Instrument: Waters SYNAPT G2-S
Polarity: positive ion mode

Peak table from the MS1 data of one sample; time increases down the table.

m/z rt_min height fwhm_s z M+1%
792.401 7.96 5.2e2 20 - -
251.017 7.96 4.7e2 81 - -
441.295 7.96 3.9e2 59 - -
560.264 7.96 2.9e2 25 - -
141.959 8.01 1.1e3 420 - -
119.090 8.01 6.1e2 61 - -
141.072 8.01 4.2e2 92 - -
219.058 8.01 4.2e2 36 - -
375.849 8.01 3.8e2 49 - -
295.869 8.01 3.7e2 107 - -
679.498 8.01 2.7e2 48 - -
267.875 8.07 5.0e2 25 - -
232.891 8.07 4.8e2 79 - -
207.100 8.07 4.2e2 79 - -
334.822 8.07 3.9e2 36 - -
179.918 8.07 2.8e2 51 - -
269.878 8.07 2.3e2 33 - -
185.928 8.07 2.3e2 43 - -
101.965 8.07 2.1e2 51 - -
155.070 8.15 1.3e3 20 - -
111.045 8.15 5.9e2 20 - -
258.149 8.15 4.2e2 36 - -
362.925 8.15 3.9e2 155 - -
193.930 8.15 3.5e2 89 - -
170.097 8.15 3.0e2 109 - -
269.911 8.21 5.5e2 41 - -
209.115 8.21 4.2e2 104 - -
227.886 8.21 4.1e2 33 - -
108.962 8.21 3.5e2 116 - -
337.862 8.21 3.4e2 104 - -
173.869 8.21 2.3e2 20 - -
538.279 8.29 6.2e2 76 - -
275.887 8.29 3.5e2 28 - -
131.931 8.29 3.3e2 48 - -
348.887 8.29 3.1e2 48 - -
213.110 8.29 2.4e2 44 - -
181.986 8.29 2.0e2 20 - -
242.887 8.29 1.9e2 28 - -
441.785 8.34 8.3e2 16 - -
251.126 8.34 4.1e2 91 - -
379.824 8.34 3.9e2 96 - -
206.948 8.34 2.6e2 117 - -
222.960 8.34 2.6e2 71 - -
281.135 8.34 2.5e2 49 - -
152.980 8.34 2.1e2 25 - -
156.891 8.42 7.2e2 101 - -
127.033 8.42 4.6e2 88 - -
262.865 8.42 4.4e2 20 - -
407.824 8.42 3.7e2 33 - -
289.162 8.42 3.3e2 48 - -
210.112 8.42 2.6e2 28 - -
332.948 8.42 1.9e2 23 - -
171.149 8.48 8.0e2 129 - -
385.841 8.48 6.6e2 96 - -
258.886 8.48 4.7e2 72 - -
603.291 8.48 4.5e2 31 - -
196.911 8.48 3.5e2 109 - -
402.809 8.48 3.5e2 120 - -
156.962 8.48 3.3e2 44 - -
134.943 8.48 2.6e2 28 - -
262.922 8.48 2.1e2 33 - -
179.990 8.54 7.0e2 23 - -
247.894 8.54 4.4e2 44 - -
195.120 8.54 3.5e2 33 - -
331.846 8.54 3.4e2 36 - -
157.895 8.54 3.4e2 28 - -
330.849 8.54 3.4e2 53 - -
251.871 8.54 2.6e2 43 - -
301.848 8.62 6.0e2 112 - -
243.120 8.62 3.9e2 31 - -
345.856 8.62 2.8e2 64 - -
174.937 8.62 2.5e2 40 - -
126.987 8.62 2.0e2 33 - -
182.191 8.67 1.2e3 16 - -
295.152 8.67 4.5e2 36 - -
350.893 8.67 4.3e2 152 - -
347.853 8.67 4.2e2 116 - -
603.298 8.67 4.0e2 28 - -
157.084 8.67 3.9e2 157 - -
286.919 8.67 3.3e2 48 - -
198.939 8.67 3.2e2 28 - -
297.836 8.67 2.2e2 25 - -
139.988 8.75 1.7e3 272 - -
218.867 8.75 4.0e2 100 - -
269.874 8.75 3.9e2 25 - -
241.888 8.75 3.8e2 48 - -
295.839 8.75 3.5e2 61 - -
301.027 8.75 3.0e2 84 - -
270.905 8.75 2.3e2 33 - -
246.891 8.75 2.0e2 41 - -
136.931 8.81 5.2e2 127 - -
112.968 8.81 4.4e2 148 - -
295.011 8.81 2.8e2 20 - -
110.009 8.81 2.4e2 107 - -
308.867 8.89 5.1e2 61 - -
396.794 8.89 2.9e2 116 - -
281.098 8.89 2.9e2 33 - -
185.883 8.89 2.8e2 36 - -
265.142 8.89 2.4e2 28 - -
188.938 8.95 6.5e2 56 - -
302.077 8.95 5.3e2 89 - -
230.143 8.95 4.6e2 28 - -
176.931 8.95 2.9e2 40 - -
262.861 9.00 5.9e2 69 - -
644.281 9.00 2.9e2 40 - -
370.052 9.00 2.5e2 84 - -
241.883 9.08 6.4e2 71 - -
111.969 9.08 5.5e2 61 - -
257.067 9.08 4.7e2 60 - -
195.122 9.08 2.5e2 36 - -
230.891 9.14 9.0e2 48 - -
247.894 9.14 6.4e2 16 - -
209.934 9.14 3.1e2 40 - -
246.862 9.14 3.0e2 28 - -
181.986 9.14 2.8e2 43 - -
128.971 9.14 2.8e2 157 - -
116.975 9.14 2.6e2 23 - -
156.042 9.22 1.5e3 185 - -
136.062 9.22 9.8e2 69 - -
125.987 9.22 7.9e2 176 - -
110.961 9.22 3.4e2 196 - -
430.913 9.22 3.0e2 28 - -
193.934 9.22 2.3e2 36 - -
295.014 9.22 2.1e2 28 - -
226.952 9.28 1.0e3 71 - -
369.015 9.28 6.3e2 64 - -
179.991 9.28 5.6e2 56 - -
360.885 9.28 5.5e2 112 - -
199.181 9.28 4.9e2 33 - -
156.963 9.28 4.5e2 32 - -
185.890 9.28 3.1e2 20 - -
385.983 9.28 3.0e2 28 - -
100.957 9.36 1.1e3 377 - -
267.156 9.36 8.2e2 35 - -
225.110 9.36 5.9e2 25 - -
480.272 9.36 5.4e2 53 1 46
257.146 9.36 4.9e2 81 - -
119.085 9.36 4.8e2 25 - -
112.968 9.36 4.8e2 20 - -
103.956 9.36 3.1e2 117 - -
138.965 9.42 1.0e3 180 - -
359.029 9.42 3.4e2 73 - -
281.051 9.47 9.1e2 76 - -
155.983 9.47 5.1e2 20 - -
217.957 9.47 4.2e2 64 - -
309.936 9.47 3.8e2 33 - -
319.006 9.47 3.0e2 84 - -
119.087 9.55 8.0e2 28 - -
252.026 9.55 6.4e2 53 - -
345.999 9.55 4.3e2 36 - -
327.988 9.61 9.7e2 36 - -
643.288 9.61 9.2e2 16 - -
257.066 9.61 7.1e2 28 - -
251.019 9.61 7.1e2 89 - -
554.205 11.59 1.1e3 38 - -
622.301 11.67 1.5e3 46 - -
570.273 11.82 1.5e3 76 - -
844.449 11.82 1.4e3 17 - -
843.447 11.82 1.3e3 24 - -
347.218 11.82 1.2e3 21 - -
549.254 11.82 1.2e3 26 - -
524.298 11.82 1.2e3 45 - -
171.120 11.82 1.1e3 21 - -
569.307 11.88 1.7e3 45 - -
115.965 11.88 1.3e3 79 - -
560.261 11.88 7.1e2 21 - -
265.252 11.94 1.2e3 59 - -
547.355 11.94 9.7e2 66 - -
126.960 11.94 9.2e2 41 - -
459.248 11.94 8.0e2 24 - -
537.237 11.94 5.0e2 21 - -
551.297 12.02 1.6e3 38 - -
799.538 12.02 1.0e3 21 - -
237.184 12.02 7.0e2 36 - -
582.310 12.08 1.1e3 59 - -
474.861 12.08 1.1e3 33 - -
291.194 12.08 7.2e2 45 - -
279.194 12.08 6.5e2 41 - -
479.111 12.16 1.1e3 26 - -
519.324 12.16 9.1e2 22 - -
133.101 12.16 9.0e2 74 - -
205.159 12.16 8.9e2 33 - -
141.984 12.22 1.6e3 93 - -
237.147 12.22 1.5e3 21 - -
214.967 12.22 1.4e3 29 - -
321.240 12.22 1.3e3 66 - -
194.118 12.22 1.1e3 88 - -
562.323 12.22 1.1e3 43 - -
145.102 12.22 8.9e2 43 - -
535.106 12.22 8.7e2 41 - -
223.169 12.22 7.6e2 55 - -
530.151 12.22 7.5e2 21 - -
158.097 12.22 6.4e2 34 - -
351.213 12.30 1.6e3 36 - -
259.167 12.30 1.4e3 26 - -
381.250 12.30 1.1e3 38 - -
564.267 12.30 8.7e2 67 - -
295.226 12.30 8.6e2 59 - -
667.312 12.30 7.0e2 41 - -
181.159 12.30 6.8e2 17 - -
